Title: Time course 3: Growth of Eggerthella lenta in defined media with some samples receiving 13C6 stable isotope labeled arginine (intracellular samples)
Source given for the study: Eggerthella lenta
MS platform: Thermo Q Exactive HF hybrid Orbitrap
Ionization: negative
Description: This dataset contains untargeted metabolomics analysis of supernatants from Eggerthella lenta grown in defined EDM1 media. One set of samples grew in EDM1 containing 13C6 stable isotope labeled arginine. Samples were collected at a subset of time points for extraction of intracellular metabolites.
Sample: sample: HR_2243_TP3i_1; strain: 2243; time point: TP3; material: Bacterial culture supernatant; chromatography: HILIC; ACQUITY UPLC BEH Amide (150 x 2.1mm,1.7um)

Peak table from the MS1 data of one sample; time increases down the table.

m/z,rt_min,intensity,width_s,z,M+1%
133.051,1.40,2.0e4,11,-,-
176.039,1.40,1.9e4,9,-,-
142.944,1.40,1.9e4,9,-,-
150.916,1.40,1.8e4,24,-,-
215.982,1.40,1.4e4,5,-,-
136.895,1.40,1.4e4,20,-,-
201.077,1.41,2.3e4,5,-,-
405.029,1.41,1.5e4,4,-,-
112.965,1.43,1.4e5,4,-,-
231.012,1.43,2.4e4,4,-,-
163.025,1.44,4.2e4,4,-,-
138.907,1.44,2.1e4,20,-,-
137.024,1.45,1.2e5,6,-,-
172.040,1.45,1.9e4,6,-,-
196.922,1.45,1.9e4,43,-,-
130.051,1.46,1.1e5,10,-,-
318.045,1.46,1.0e5,6,-,-
348.860,1.46,4.1e4,36,-,-
173.104,1.46,3.1e4,45,-,-
231.870,1.46,2.7e4,20,-,-
286.185,1.46,2.5e4,9,-,-
128.072,1.46,2.1e4,7,-,-
157.931,1.46,2.1e4,30,-,-
231.945,1.46,1.8e4,4,-,-
146.945,1.46,1.7e4,6,-,-
188.888,1.46,1.7e4,39,-,-
271.922,1.46,1.5e4,38,-,-
199.098,1.46,1.5e4,12,-,-
157.051,1.47,1.4e5,4,-,-
152.986,1.47,1.1e5,9,-,-
127.040,1.47,4.9e4,4,-,-
154.015,1.47,3.1e4,6,-,-
240.028,1.47,2.8e4,6,-,-
185.948,1.47,2.6e4,39,-,-
159.103,1.47,2.4e4,9,-,-
146.907,1.47,2.4e4,4,-,-
350.868,1.47,1.9e4,6,-,-
143.035,1.47,1.6e4,16,-,-
269.140,1.47,1.5e4,6,-,-
200.129,1.49,1.4e5,3,-,-
158.054,1.49,3.1e4,4,-,-
126.881,1.49,3.0e4,35,-,-
113.061,1.49,2.5e4,4,-,-
144.030,1.49,2.2e4,7,-,-
193.932,1.49,1.5e4,21,-,-
217.866,1.50,3.9e4,41,-,-
340.855,1.50,2.5e4,36,-,-
124.004,1.50,2.0e4,6,-,-
212.063,1.50,2.0e4,38,-,-
347.873,1.50,1.5e4,22,-,-
241.012,1.50,1.5e4,7,-,-
267.047,1.51,8.8e4,5,-,-
182.046,1.51,8.6e4,4,-,-
117.056,1.51,7.3e4,2,-,-
172.025,1.51,5.4e4,6,-,-
205.035,1.51,4.2e4,7,-,-
319.028,1.51,3.6e4,6,-,-
250.057,1.51,3.3e4,5,-,-
268.031,1.51,2.8e4,7,-,-
204.051,1.51,2.7e4,6,-,-
100.953,1.51,2.7e4,12,-,-
231.918,1.51,2.1e4,37,-,-
91.000,1.51,2.0e4,6,-,-
112.004,1.51,2.0e4,10,-,-
156.030,1.51,1.6e4,11,-,-
498.785,1.51,1.6e4,34,-,-
218.031,1.51,1.5e4,4,-,-
243.124,1.51,1.4e4,5,-,-
165.075,1.51,1.4e4,22,-,-
179.035,1.53,1.9e4,5,-,-
143.071,1.54,2.0e4,3,-,-
192.911,1.54,1.5e4,6,-,-
137.024,1.55,1.6e5,4,1,10
136.863,1.55,1.6e5,39,-,-
145.087,1.55,5.9e4,9,-,-
267.848,1.55,5.5e4,36,-,-
159.887,1.55,5.0e4,55,-,-
153.900,1.55,4.8e4,35,-,-
221.903,1.55,3.2e4,39,-,-
231.998,1.55,3.1e4,8,-,-
161.885,1.55,2.9e4,55,-,-
216.981,1.55,2.7e4,4,-,-
95.025,1.55,2.4e4,9,-,-
190.938,1.55,2.3e4,15,-,-
96.009,1.55,2.2e4,66,-,-
204.932,1.55,2.1e4,10,-,-
148.943,1.55,2.1e4,32,-,-
227.038,1.55,1.7e4,5,-,-
191.928,1.56,3.9e4,70,-,-
187.025,1.56,3.2e4,6,-,-
388.842,1.56,2.6e4,35,-,-
227.895,1.56,1.9e4,36,-,-
122.025,1.56,1.6e4,20,-,-
97.066,1.57,1.0e5,4,-,-
101.024,1.57,5.1e4,5,-,-
337.862,1.60,1.8e4,32,-,-
164.836,1.61,6.8e4,37,-,-
332.044,1.61,5.4e4,4,-,-
221.082,1.61,3.1e4,3,-,-
249.109,1.61,2.9e4,3,-,-
286.039,1.61,2.6e4,4,-,-
100.961,1.61,1.9e4,22,-,-
254.101,1.61,1.6e4,3,-,-
84.951,1.62,2.1e5,4,-,-
167.932,1.62,6.1e4,6,-,-
202.929,1.62,4.4e4,9,-,-
285.909,1.62,4.1e4,39,-,-
328.232,1.62,3.8e4,6,-,-
91.020,1.62,3.8e4,5,-,-
113.009,1.62,2.8e4,5,-,-
351.868,1.62,2.6e4,25,-,-
145.051,1.62,2.4e4,7,-,-
169.929,1.62,1.9e4,4,-,-
158.847,1.62,1.8e4,29,-,-
329.235,1.62,1.5e4,6,-,-
314.216,1.63,1.4e4,10,-,-
115.076,1.64,1.0e5,6,-,-
335.862,1.64,1.7e4,30,-,-
180.900,1.66,1.1e5,39,-,-
139.007,1.66,5.6e4,7,-,-
307.856,1.66,5.4e4,40,-,-
61.997,1.66,3.8e4,12,-,-
190.878,1.66,3.0e4,9,-,-
98.907,1.66,2.8e4,41,-,-
146.944,1.66,2.4e4,12,-,-
190.939,1.66,2.3e4,21,-,-
231.945,1.66,2.0e4,4,-,-
364.874,1.66,1.6e4,33,-,-
183.033,1.66,1.6e4,7,-,-
467.803,1.66,1.4e4,25,-,-
129.019,1.67,2.0e5,5,1,8
85.030,1.67,2.8e4,5,-,-
229.108,1.67,2.4e4,8,-,-
326.830,1.67,2.3e4,29,-,-
105.989,1.68,2.0e5,36,-,-
115.004,1.68,1.9e5,4,-,-
191.855,1.68,1.3e5,37,-,-
141.868,1.68,1.2e5,38,-,-
184.062,1.68,9.7e4,3,-,-
143.865,1.68,6.9e4,39,-,-
225.897,1.68,6.4e4,39,-,-
199.887,1.68,6.3e4,34,-,-
215.869,1.68,6.2e4,85,-,-
386.842,1.68,6.2e4,37,-,-
197.049,1.68,4.9e4,9,-,-
190.977,1.68,4.1e4,24,-,-
230.996,1.68,4.0e4,8,-,-
182.897,1.68,3.7e4,38,-,-
71.014,1.68,3.6e4,5,-,-
113.007,1.68,3.6e4,7,-,-
123.902,1.68,3.4e4,37,-,-
229.874,1.68,3.3e4,35,-,-
138.860,1.68,3.0e4,37,-,-
190.918,1.68,2.5e4,21,-,-
213.023,1.68,2.3e4,5,-,-
482.790,1.68,1.8e4,9,-,-
187.889,1.68,1.8e4,28,-,-
213.994,1.68,1.8e4,7,-,-
84.009,1.68,1.8e4,21,-,-
277.877,1.68,1.8e4,31,-,-
143.952,1.68,1.7e4,20,-,-
101.952,1.68,1.7e4,23,-,-
342.854,1.68,1.6e4,25,-,-
300.201,1.68,1.5e4,5,-,-
197.890,1.70,1.6e5,37,-,-
366.858,1.70,7.7e4,54,-,-
189.113,1.70,5.9e4,5,-,-
325.862,1.70,2.6e4,24,-,-
326.037,1.70,2.4e4,36,-,-
190.889,1.70,2.4e4,35,-,-
198.114,1.70,1.8e4,4,-,-
100.905,1.70,1.5e4,14,-,-
255.091,1.70,1.5e4,10,-,-
249.942,1.70,1.4e4,10,-,-
61.980,1.71,3.4e4,17,-,-
181.018,1.71,1.9e4,9,-,-
264.947,1.71,1.6e4,18,-,-
258.991,1.71,1.4e4,3,-,-
121.030,1.72,1.7e5,10,-,-
339.839,1.72,6.9e4,38,-,-
334.864,1.72,2.2e4,38,-,-
484.791,1.72,1.6e4,31,-,-
214.940,1.72,1.6e4,9,-,-
190.859,1.74,2.1e4,36,-,-
172.098,1.77,1.2e5,4,-,-
93.046,1.77,8.8e4,4,-,-
340.837,1.77,3.1e4,34,-,-
146.945,1.77,1.5e4,12,-,-
265.851,1.78,8.6e4,39,-,-
170.871,1.78,5.9e4,36,-,-
144.046,1.78,5.7e4,10,-,-
275.880,1.78,4.0e4,38,-,-
186.934,1.78,3.7e4,40,-,-
124.991,1.78,2.8e4,6,-,-
173.082,1.79,1.1e5,4,-,-
160.842,1.80,2.2e5,37,-,-
162.839,1.80,2.1e5,37,-,-
185.866,1.80,7.8e4,37,-,-
103.040,1.80,7.2e4,4,-,-
219.846,1.80,6.2e4,36,-,-
